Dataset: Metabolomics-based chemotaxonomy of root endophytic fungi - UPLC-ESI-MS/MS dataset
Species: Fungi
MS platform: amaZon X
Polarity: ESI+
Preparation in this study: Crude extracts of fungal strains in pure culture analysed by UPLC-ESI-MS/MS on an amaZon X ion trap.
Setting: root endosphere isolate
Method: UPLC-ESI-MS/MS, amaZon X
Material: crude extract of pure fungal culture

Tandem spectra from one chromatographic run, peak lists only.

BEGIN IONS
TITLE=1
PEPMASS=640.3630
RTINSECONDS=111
621.932 40
621.665 34
621.190 32
616.892 42
597.876 38
593.520 65
593.103 33
592.711 33
590.158 42
555.486 36
539.335 36
428.131 59
214.152 42
196.135 100
END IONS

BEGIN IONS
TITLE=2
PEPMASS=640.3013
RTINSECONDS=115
623.866 89
621.895 54
621.374 53
621.182 60
617.272 75
593.920 70
582.834 53
560.928 73
546.569 58
521.010 58
517.616 63
461.991 60
310.107 100
196.114 71
END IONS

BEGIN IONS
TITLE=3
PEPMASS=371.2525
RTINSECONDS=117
355.111 90
354.122 100
353.164 58
352.971 50
352.162 42
351.089 54
334.097 41
308.715 41
259.067 63
240.076 44
227.148 44
147.051 74
129.109 37
111.088 69
END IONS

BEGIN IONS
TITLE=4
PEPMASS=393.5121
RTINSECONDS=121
377.319 16
376.930 22
376.224 28
375.247 21
371.871 18
370.438 18
348.039 17
335.108 37
269.134 38
268.110 100
267.112 50
251.260 14
227.029 15
148.976 17
END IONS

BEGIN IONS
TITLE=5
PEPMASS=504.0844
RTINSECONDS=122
499.428 27
487.168 42
486.596 26
485.026 38
474.009 25
459.980 49
456.868 28
439.101 33
387.025 25
336.041 100
335.254 40
335.051 66
332.209 34
212.130 23
END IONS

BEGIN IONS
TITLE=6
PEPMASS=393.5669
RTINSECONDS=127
377.024 29
374.995 25
352.084 21
348.022 20
335.117 64
282.908 21
269.103 23
268.098 100
267.164 36
251.154 30
213.125 22
212.062 28
211.062 28
173.045 20
END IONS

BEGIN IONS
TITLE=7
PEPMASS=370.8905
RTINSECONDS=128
355.079 65
354.107 100
353.152 84
349.134 42
336.103 47
335.041 84
334.069 47
326.029 55
267.928 45
267.030 40
242.022 42
223.056 47
187.084 40
147.053 57
END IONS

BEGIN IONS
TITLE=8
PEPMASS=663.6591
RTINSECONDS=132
653.901 11
647.458 7
642.587 9
608.333 27
607.294 100
603.777 7
602.650 8
552.255 42
551.322 68
496.147 8
495.289 19
437.024 10
336.139 7
271.304 7
END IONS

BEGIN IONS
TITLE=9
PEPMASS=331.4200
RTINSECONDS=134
314.203 20
313.189 100
312.025 13
306.147 5
303.043 3
300.075 5
295.123 3
267.135 8
236.116 3
228.928 3
227.149 6
219.074 3
201.027 4
142.959 3
END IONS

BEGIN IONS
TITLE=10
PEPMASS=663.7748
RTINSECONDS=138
647.027 17
627.802 10
626.983 12
618.363 11
608.284 28
607.664 12
607.286 100
580.929 10
552.200 37
551.255 59
496.264 26
495.206 19
450.272 12
338.193 13
END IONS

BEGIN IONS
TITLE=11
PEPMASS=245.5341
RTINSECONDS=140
243.741 13
227.103 100
225.272 12
216.986 45
216.151 38
210.959 18
208.903 32
201.071 65
189.047 86
173.049 37
172.869 23
161.084 47
149.147 25
107.051 17
END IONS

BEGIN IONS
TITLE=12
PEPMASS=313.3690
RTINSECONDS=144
296.161 46
295.150 72
294.028 41
278.129 14
267.140 60
253.247 16
253.056 13
251.118 17
228.165 27
227.120 100
210.986 18
187.216 19
173.121 25
109.061 20
END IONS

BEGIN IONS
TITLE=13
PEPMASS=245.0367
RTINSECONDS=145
227.116 71
226.009 26
225.008 70
217.233 33
215.133 100
208.991 37
201.047 34
189.119 46
186.185 67
173.214 24
134.987 28
131.116 30
126.959 29
120.099 75
END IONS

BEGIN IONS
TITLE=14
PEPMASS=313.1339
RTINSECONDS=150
296.183 27
295.141 94
293.219 36
268.235 28
267.123 100
257.264 27
257.010 38
253.172 43
228.078 23
227.137 78
205.039 25
199.207 34
197.087 49
187.205 35
END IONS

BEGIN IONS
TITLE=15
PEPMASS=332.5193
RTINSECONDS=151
316.010 3
315.072 12
314.170 27
313.212 100
300.058 9
296.123 5
295.098 8
271.094 5
267.151 6
242.116 4
227.124 6
210.068 4
190.084 3
175.150 3
END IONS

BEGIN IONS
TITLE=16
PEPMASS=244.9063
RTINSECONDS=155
227.076 100
225.952 41
224.962 84
214.994 45
209.173 21
201.140 34
199.178 24
194.115 24
187.029 19
176.055 37
147.053 18
143.974 19
120.160 32
119.084 25
END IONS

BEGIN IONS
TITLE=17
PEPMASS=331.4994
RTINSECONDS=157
314.227 27
313.185 100
312.182 10
300.085 8
285.303 4
283.165 3
269.108 5
267.156 12
255.054 3
243.092 3
228.087 5
227.208 10
203.178 5
152.021 5
END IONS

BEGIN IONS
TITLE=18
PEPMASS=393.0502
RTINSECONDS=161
376.182 27
375.238 12
375.048 26
374.009 19
369.918 18
350.222 13
343.306 18
335.160 31
333.060 19
330.773 16
279.046 17
269.111 19
268.114 100
148.999 39
END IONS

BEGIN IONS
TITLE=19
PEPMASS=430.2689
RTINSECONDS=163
414.241 22
413.020 28
412.114 49
411.218 28
410.953 39
406.920 21
403.407 25
389.005 34
385.172 42
384.046 51
338.133 28
334.060 32
311.079 28
310.065 100
END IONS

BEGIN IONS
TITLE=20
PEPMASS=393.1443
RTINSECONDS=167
377.212 18
376.237 21
375.054 16
374.221 15
373.398 13
369.660 14
333.121 17
309.173 25
269.154 17
268.135 100
267.110 23
265.164 16
173.065 20
149.002 33
END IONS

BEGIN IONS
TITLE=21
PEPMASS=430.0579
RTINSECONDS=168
413.116 95
412.069 33
411.401 35
411.135 78
403.072 49
402.054 63
396.048 38
385.071 31
384.070 46
382.728 32
338.091 69
334.091 80
326.085 82
310.179 100
END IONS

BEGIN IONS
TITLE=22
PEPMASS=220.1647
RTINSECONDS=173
202.044 100
201.213 6
200.986 2
192.960 11
189.928 13
176.834 12
174.989 3
161.137 55
160.900 8
159.097 21
145.115 12
107.084 6
END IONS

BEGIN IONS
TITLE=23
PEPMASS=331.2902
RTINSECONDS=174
314.221 21
313.175 100
312.098 18
295.178 7
286.022 4
285.221 4
267.172 11
227.117 5
218.001 4
178.210 3
169.007 6
166.085 4
152.053 17
117.114 4
END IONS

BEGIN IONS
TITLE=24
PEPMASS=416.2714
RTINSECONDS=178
399.181 6
398.074 11
397.303 7
348.971 6
314.681 4
246.125 11
245.096 100
229.052 4
228.066 33
227.134 5
189.022 4
173.108 4
172.061 7
154.065 5
END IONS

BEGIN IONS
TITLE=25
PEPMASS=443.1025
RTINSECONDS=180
427.042 11
425.210 17
424.129 13
410.959 9
398.089 9
396.970 19
310.095 17
245.981 9
245.104 100
229.100 13
228.102 40
227.106 10
215.937 8
199.084 14
END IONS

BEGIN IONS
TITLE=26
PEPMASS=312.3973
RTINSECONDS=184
295.155 5
280.898 3
267.134 9
253.143 5
227.104 3
189.037 5
188.006 48
178.020 5
177.026 100
176.049 5
175.048 6
146.090 8
145.068 58
117.070 6
END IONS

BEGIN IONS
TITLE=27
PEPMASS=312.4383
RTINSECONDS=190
295.177 60
294.053 30
293.151 20
270.848 16
267.035 41
253.160 26
227.122 26
225.124 43
207.022 16
188.002 66
177.038 100
171.115 21
145.043 89
138.149 17
END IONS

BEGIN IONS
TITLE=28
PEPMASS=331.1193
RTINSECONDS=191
314.202 13
313.202 100
311.950 12
311.042 6
299.149 6
295.057 8
285.098 6
271.139 5
267.234 6
255.014 7
225.118 5
218.048 6
172.959 6
168.979 6
END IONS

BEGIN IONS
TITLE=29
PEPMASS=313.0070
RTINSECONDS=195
296.164 42
295.100 100
293.004 81
267.219 95
257.140 53
246.117 24
239.065 28
227.093 38
215.002 33
211.144 26
188.045 33
177.028 69
162.053 27
145.071 28
END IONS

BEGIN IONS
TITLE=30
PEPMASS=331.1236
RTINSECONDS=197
317.803 9
314.100 47
313.321 32
313.157 100
312.145 30
311.079 15
295.050 21
286.027 8
285.103 9
284.105 7
253.153 7
235.960 8
228.162 7
169.104 15
END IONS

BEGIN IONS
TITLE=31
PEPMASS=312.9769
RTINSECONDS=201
295.090 59
292.971 40
278.155 17
277.079 17
267.141 100
253.095 35
243.141 15
227.130 25
191.105 15
187.993 27
187.798 24
187.049 26
176.916 16
133.110 17
END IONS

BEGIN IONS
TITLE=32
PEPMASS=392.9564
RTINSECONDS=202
376.130 63
375.436 34
375.163 100
374.060 59
373.172 79
336.188 31
309.173 30
279.052 24
269.232 67
268.179 93
267.074 48
265.185 25
251.151 41
149.002 48
END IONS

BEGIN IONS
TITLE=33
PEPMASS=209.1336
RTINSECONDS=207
191.178 60
190.055 64
189.861 7
189.119 37
188.928 15
177.958 16
160.897 100
149.097 28
136.956 8
133.928 20
END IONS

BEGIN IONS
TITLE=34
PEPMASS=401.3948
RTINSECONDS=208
384.138 26
383.910 14
383.090 100
382.198 19
371.995 9
369.081 14
361.007 10
356.179 10
355.167 8
328.983 11
318.881 11
313.159 10
167.143 12
133.071 19
END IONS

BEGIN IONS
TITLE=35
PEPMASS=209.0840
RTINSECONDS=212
191.991 32
191.044 100
189.084 21
181.052 9
179.053 28
171.052 10
161.147 17
146.022 26
111.050 3
105.084 6
END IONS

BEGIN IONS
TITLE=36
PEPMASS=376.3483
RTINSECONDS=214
359.062 16
358.076 100
357.096 6
348.118 6
334.020 5
316.065 15
251.162 8
249.012 32
232.068 7
231.045 31
189.048 9
171.049 4
153.041 5
128.004 5
END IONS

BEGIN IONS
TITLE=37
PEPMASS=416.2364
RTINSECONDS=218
401.298 11
399.135 51
398.100 100
397.207 20
368.786 13
356.189 14
356.021 47
338.047 15
337.115 13
296.020 17
289.011 12
271.137 17
270.971 69
168.021 17
END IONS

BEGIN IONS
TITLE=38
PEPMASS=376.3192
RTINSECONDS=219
361.224 5
359.060 19
358.080 100
357.060 8
348.218 5
334.131 4
316.084 21
274.045 7
251.165 10
249.013 22
231.018 28
188.983 8
153.051 5
111.048 3
END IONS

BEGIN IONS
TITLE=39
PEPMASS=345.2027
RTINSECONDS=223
328.063 3
327.087 9
326.044 4
325.041 10
314.294 1
314.056 18
313.077 100
241.030 2
169.048 19
127.115 1
112.984 1
END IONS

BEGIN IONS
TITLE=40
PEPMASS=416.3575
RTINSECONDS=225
401.224 100
399.031 60
398.092 78
397.792 46
397.041 75
383.217 37
382.954 47
357.101 44
356.098 75
338.036 75
312.046 45
310.080 50
279.058 45
271.088 61
END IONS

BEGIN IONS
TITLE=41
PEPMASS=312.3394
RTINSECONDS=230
276.969 1
266.998 1
206.010 2
189.017 7
188.017 56
178.032 10
177.025 100
176.128 3
175.055 2
171.060 1
160.014 1
146.051 6
145.087 63
117.135 9
END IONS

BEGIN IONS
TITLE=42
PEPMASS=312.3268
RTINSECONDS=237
295.166 16
293.988 8
292.973 17
267.052 19
251.942 13
243.108 10
228.093 13
227.173 10
206.115 7
189.008 13
188.043 100
178.007 16
177.014 97
145.031 76
END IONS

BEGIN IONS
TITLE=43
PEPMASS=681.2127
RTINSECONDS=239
664.289 33
664.112 42
663.049 58
662.270 60
661.981 100
661.130 90
654.310 32
647.220 60
646.168 36
645.032 63
580.133 31
519.277 31
437.147 29
352.036 36
END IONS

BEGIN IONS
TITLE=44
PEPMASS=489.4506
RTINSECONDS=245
473.101 41
472.134 69
471.153 61
470.113 70
445.198 100
401.174 82
339.141 38
295.082 88
251.064 41
239.119 81
215.058 70
195.098 46
189.055 75
177.066 89
END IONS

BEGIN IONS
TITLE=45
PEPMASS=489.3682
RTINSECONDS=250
472.110 84
471.116 100
470.157 47
445.184 67
443.043 36
401.230 80
383.166 36
366.046 69
339.115 50
295.068 36
283.107 50
239.118 52
215.114 36
177.077 68
END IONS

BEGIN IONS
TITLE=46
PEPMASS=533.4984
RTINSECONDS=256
516.053 31
515.299 25
514.196 27
489.137 64
445.210 100
401.347 24
370.113 23
357.161 23
339.151 24
295.115 49
251.070 24
239.070 53
215.037 70
177.117 41
END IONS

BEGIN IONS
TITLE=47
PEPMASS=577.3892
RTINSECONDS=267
560.944 34
560.244 35
559.082 100
555.830 43
534.118 34
533.180 91
490.198 40
427.199 34
383.208 67
334.066 41
328.122 61
283.142 99
221.062 39
177.025 55
END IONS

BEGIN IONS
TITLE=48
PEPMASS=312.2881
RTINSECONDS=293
295.012 11
268.064 21
267.102 12
218.062 29
192.041 11
188.018 38
177.058 90
176.033 12
175.034 13
162.011 22
145.054 100
143.037 15
137.034 12
117.028 11
END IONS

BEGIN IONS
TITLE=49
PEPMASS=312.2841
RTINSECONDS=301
295.147 17
294.090 23
293.083 18
268.105 8
267.119 15
265.017 8
218.015 11
209.105 10
192.081 16
187.974 18
177.036 100
161.969 11
145.025 47
107.030 8
END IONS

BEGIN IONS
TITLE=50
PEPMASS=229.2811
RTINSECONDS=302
227.148 7
213.926 8
211.147 23
210.140 31
209.064 100
201.085 15
197.897 39
191.166 19
187.897 22
186.178 20
184.084 13
181.015 21
173.052 5
139.021 11
END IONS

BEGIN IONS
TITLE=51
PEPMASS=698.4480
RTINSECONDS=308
681.778 93
681.284 2
680.814 32
679.807 100
679.381 3
678.823 2
663.737 2
651.851 4
649.760 2
645.831 2
644.832 1
535.955 2
498.522 2
493.850 1
END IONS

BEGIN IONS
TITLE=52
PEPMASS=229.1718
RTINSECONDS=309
218.085 27
211.085 19
209.070 100
205.159 26
201.147 31
196.141 45
191.014 50
184.053 21
183.206 13
183.053 25
181.040 30
170.022 17
139.835 22
114.090 37
END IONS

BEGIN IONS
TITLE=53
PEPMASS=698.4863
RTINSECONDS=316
681.860 27
681.166 49
680.152 63
679.826 61
679.174 100
668.129 19
667.195 26
666.214 18
662.316 28
649.167 21
643.104 18
640.175 18
638.129 49
449.189 19
END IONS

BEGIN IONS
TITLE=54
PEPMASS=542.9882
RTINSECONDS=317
527.170 8
526.100 7
525.123 12
524.208 9
523.104 16
512.160 4
497.087 6
484.156 8
483.179 22
399.077 20
398.104 100
338.027 10
253.042 8
168.040 4
END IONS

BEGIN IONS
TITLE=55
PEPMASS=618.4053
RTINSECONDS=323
601.111 6
600.177 9
599.174 5
489.080 17
488.104 62
482.156 19
481.124 100
453.182 7
439.112 4
358.096 6
357.121 30
315.122 5
298.060 13
297.115 11
END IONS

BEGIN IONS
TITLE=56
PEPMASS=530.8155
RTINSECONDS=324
514.196 30
513.196 100
512.170 37
511.188 87
494.222 25
493.188 73
473.193 23
461.146 43
443.195 29
439.185 29
435.194 32
319.076 19
260.067 17
259.097 21
END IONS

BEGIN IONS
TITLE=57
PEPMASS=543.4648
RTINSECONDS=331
527.172 9
526.241 4
525.268 4
524.256 7
515.238 4
509.189 4
487.149 8
483.112 10
399.092 21
398.089 100
338.088 9
254.009 5
253.061 12
168.003 4
END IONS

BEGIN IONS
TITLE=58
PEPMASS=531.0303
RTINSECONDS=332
514.176 38
513.181 100
512.191 38
511.205 100
499.160 14
494.177 16
493.201 31
473.217 14
472.141 26
471.198 22
459.146 66
439.165 15
427.264 11
319.121 13
END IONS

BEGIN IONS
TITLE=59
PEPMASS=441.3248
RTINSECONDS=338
424.262 20
423.235 100
422.205 24
421.177 38
411.187 11
405.209 25
403.143 9
345.194 13
327.143 11
285.085 12
281.113 8
267.161 11
180.147 13
179.111 96
END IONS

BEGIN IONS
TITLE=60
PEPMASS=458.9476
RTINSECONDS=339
442.204 25
441.223 100
440.213 22
439.203 58
429.251 23
423.217 24
421.248 15
405.260 9
353.161 8
345.186 18
343.152 10
274.985 8
227.121 16
209.130 11
END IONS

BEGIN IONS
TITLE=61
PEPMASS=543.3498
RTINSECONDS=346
527.285 2
487.130 2
484.114 2
483.138 9
400.056 3
399.082 15
398.102 100
339.046 2
338.079 11
278.039 2
254.016 2
253.028 13
193.032 2
168.036 5
END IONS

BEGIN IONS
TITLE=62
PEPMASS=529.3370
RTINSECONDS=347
513.222 77
512.141 45
511.184 100
510.138 19
500.161 23
499.144 41
483.150 21
482.201 17
481.197 64
471.148 28
467.184 20
459.150 19
439.210 18
403.224 23
END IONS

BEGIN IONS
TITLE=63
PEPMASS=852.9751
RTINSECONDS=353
708.420 12
707.373 50
706.845 2
706.434 100
561.391 1
560.303 2
399.332 6
398.346 26
382.242 1
381.345 1
380.368 2
366.358 2
END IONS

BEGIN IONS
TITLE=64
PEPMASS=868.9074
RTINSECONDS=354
851.510 3
851.205 3
850.476 5
724.430 10
723.391 43
722.389 71
708.380 8
707.404 36
706.406 100
561.380 4
560.303 5
399.303 13
398.324 62
380.271 4
END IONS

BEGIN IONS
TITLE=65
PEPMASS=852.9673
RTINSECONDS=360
708.384 12
707.405 49
706.405 100
560.308 2
399.378 4
398.325 23
380.294 3
END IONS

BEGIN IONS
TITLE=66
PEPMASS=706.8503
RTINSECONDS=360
690.264 1
689.198 2
634.461 2
562.330 5
561.359 42
560.355 100
542.147 1
460.252 5
400.287 2
399.294 11
398.326 50
381.336 2
380.284 10
366.289 3
END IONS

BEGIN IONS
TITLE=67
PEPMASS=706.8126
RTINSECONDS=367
704.352 4
690.279 4
689.188 6
688.281 14
687.213 5
562.280 8
561.341 39
560.320 100
460.186 44
442.256 6
399.298 10
398.315 52
380.268 4
366.363 4
END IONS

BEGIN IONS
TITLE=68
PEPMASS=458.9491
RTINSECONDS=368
442.187 2
441.242 8
439.192 3
431.262 3
423.187 3
421.238 3
414.276 3
413.259 12
405.235 2
353.128 2
333.209 2
332.181 23
331.180 100
173.109 2
END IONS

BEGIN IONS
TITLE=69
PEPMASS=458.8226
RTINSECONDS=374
441.255 66
440.259 24
439.203 89
423.207 24
422.176 17
421.176 42
409.263 24
404.200 18
403.229 53
393.153 16
387.228 15
369.123 19
331.230 100
265.140 19
END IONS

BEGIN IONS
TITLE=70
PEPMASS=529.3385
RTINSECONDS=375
513.147 13
512.189 26
511.193 38
499.182 29
493.234 13
481.192 15
473.154 13
459.133 22
443.138 27
439.163 10
427.185 10
404.191 27
403.162 100
333.100 21
END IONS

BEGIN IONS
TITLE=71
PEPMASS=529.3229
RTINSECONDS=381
513.193 20
512.156 31
511.186 48
510.193 20
509.161 25
499.157 18
481.187 12
471.207 30
459.125 19
443.059 12
427.236 11
404.202 20
403.188 100
333.131 21
END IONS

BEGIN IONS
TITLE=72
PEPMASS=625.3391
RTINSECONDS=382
609.213 11
608.122 23
607.203 39
606.149 25
589.156 17
588.191 13
567.218 11
566.253 10
523.238 9
489.085 33
488.117 100
465.225 12
463.153 11
460.156 12
END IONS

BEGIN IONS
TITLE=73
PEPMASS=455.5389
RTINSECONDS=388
439.325 13
438.273 33
437.197 94
436.194 21
421.284 20
420.213 14
419.266 50
369.200 8
281.129 11
263.153 16
262.107 15
261.154 100
245.086 9
233.182 14
END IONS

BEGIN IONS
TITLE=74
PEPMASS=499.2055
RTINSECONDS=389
482.147 31
481.224 97
480.231 46
479.247 37
442.187 24
441.221 100
439.166 26
437.238 23
427.236 20
419.182 32
401.223 24
301.096 24
300.057 27
299.092 20
END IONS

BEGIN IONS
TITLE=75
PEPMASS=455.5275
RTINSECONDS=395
439.209 30
438.237 28
437.218 100
436.202 41
421.257 22
420.216 10
419.245 40
409.192 9
403.169 8
393.241 8
281.100 10
267.191 8
261.114 21
173.111 9
END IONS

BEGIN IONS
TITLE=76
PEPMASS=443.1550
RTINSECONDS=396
426.264 29
425.241 100
424.304 21
423.251 70
413.307 32
407.195 15
405.287 15
345.174 13
313.169 22
261.132 15
245.111 17
203.070 14
179.135 15
163.091 13
END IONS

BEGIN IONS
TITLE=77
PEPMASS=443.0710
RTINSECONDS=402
426.269 23
425.234 100
424.283 17
423.220 83
407.219 25
405.236 25
395.278 11
367.182 24
355.146 18
337.158 9
313.167 17
297.177 12
287.109 17
245.129 11
END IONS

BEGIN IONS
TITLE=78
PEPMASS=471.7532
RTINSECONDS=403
455.241 33
453.181 44
452.220 13
437.228 19
436.234 24
435.187 100
418.239 12
417.215 42
407.175 7
395.164 14
385.155 8
377.200 8
367.149 11
327.157 10
END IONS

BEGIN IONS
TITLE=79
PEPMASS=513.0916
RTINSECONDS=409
495.174 70
493.141 26
483.182 50
465.196 49
455.200 29
453.183 25
444.159 25
443.153 100
425.200 30
423.209 40
413.147 28
411.222 67
403.154 40
333.090 25
END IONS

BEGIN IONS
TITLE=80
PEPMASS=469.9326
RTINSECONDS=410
453.226 24
452.180 36
451.172 100
435.189 19
433.191 22
423.249 13
421.174 7
417.240 6
415.212 8
405.180 11
355.160 6
261.132 7
259.119 15
229.096 6
END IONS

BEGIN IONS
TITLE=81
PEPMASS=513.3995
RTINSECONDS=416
496.211 1
495.218 4
456.131 2
455.216 7
444.233 3
443.135 13
389.123 3
388.200 16
387.190 100
330.159 2
329.135 4
318.120 3
317.116 19
END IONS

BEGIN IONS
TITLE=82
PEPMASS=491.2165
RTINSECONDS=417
474.212 1
473.192 3
366.144 4
365.157 17
348.180 20
347.155 100
329.155 5
277.142 2
219.062 1
191.078 1
189.137 1
END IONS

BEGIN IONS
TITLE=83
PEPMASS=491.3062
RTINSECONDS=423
474.179 3
473.220 8
472.221 3
471.203 2
456.294 2
455.255 2
366.153 3
365.147 18
348.178 21
347.178 100
329.142 8
319.177 2
277.039 3
219.161 2
END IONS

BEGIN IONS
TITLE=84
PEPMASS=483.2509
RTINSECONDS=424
466.229 35
465.240 100
464.197 19
463.275 22
447.236 12
423.190 11
421.236 20
413.134 18
411.208 24
403.242 29
359.095 7
305.120 10
231.131 20
173.121 8
END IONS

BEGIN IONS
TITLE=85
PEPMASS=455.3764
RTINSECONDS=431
439.209 9
438.266 23
437.259 100
436.207 10
435.259 24
420.315 7
419.242 24
395.255 10
391.232 8
367.175 8
283.207 7
261.153 14
177.129 8
159.093 6
END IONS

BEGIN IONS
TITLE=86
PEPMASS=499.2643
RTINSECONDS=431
482.204 30
481.221 100
480.268 22
463.200 20
441.155 6
437.175 9
420.188 6
419.244 11
413.170 6
387.209 8
371.208 8
359.149 6
357.159 9
341.096 5
END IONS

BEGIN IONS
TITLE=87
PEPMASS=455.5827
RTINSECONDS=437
439.233 46
438.202 36
437.221 100
436.224 29
421.236 14
419.204 26
418.254 8
409.201 11
401.156 11
393.223 9
391.277 9
329.165 8
265.104 9
243.112 9
END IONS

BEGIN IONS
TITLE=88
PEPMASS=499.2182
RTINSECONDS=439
482.224 32
481.219 100
480.204 37
479.209 73
467.181 11
463.211 9
461.181 9
452.150 8
451.233 12
439.179 19
437.201 11
427.163 11
421.208 12
419.239 17
END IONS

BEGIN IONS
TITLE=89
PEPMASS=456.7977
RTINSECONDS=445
440.247 10
439.235 43
438.271 30
437.227 100
421.247 15
420.164 13
419.220 30
411.211 11
409.155 8
401.218 10
393.233 9
367.146 7
329.152 12
265.167 7
END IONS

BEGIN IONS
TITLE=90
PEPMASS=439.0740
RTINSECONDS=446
422.218 20
421.247 100
420.196 22
419.229 93
409.229 16
403.234 17
401.200 17
394.281 8
393.208 13
391.234 10
379.173 16
263.136 9
261.081 9
231.192 10
END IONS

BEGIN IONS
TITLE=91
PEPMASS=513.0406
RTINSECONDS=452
511.243 9
496.225 19
495.224 52
494.207 36
493.205 100
475.201 25
442.111 8
441.161 44
403.172 9
387.210 26
325.112 8
301.114 9
295.058 11
241.060 14
END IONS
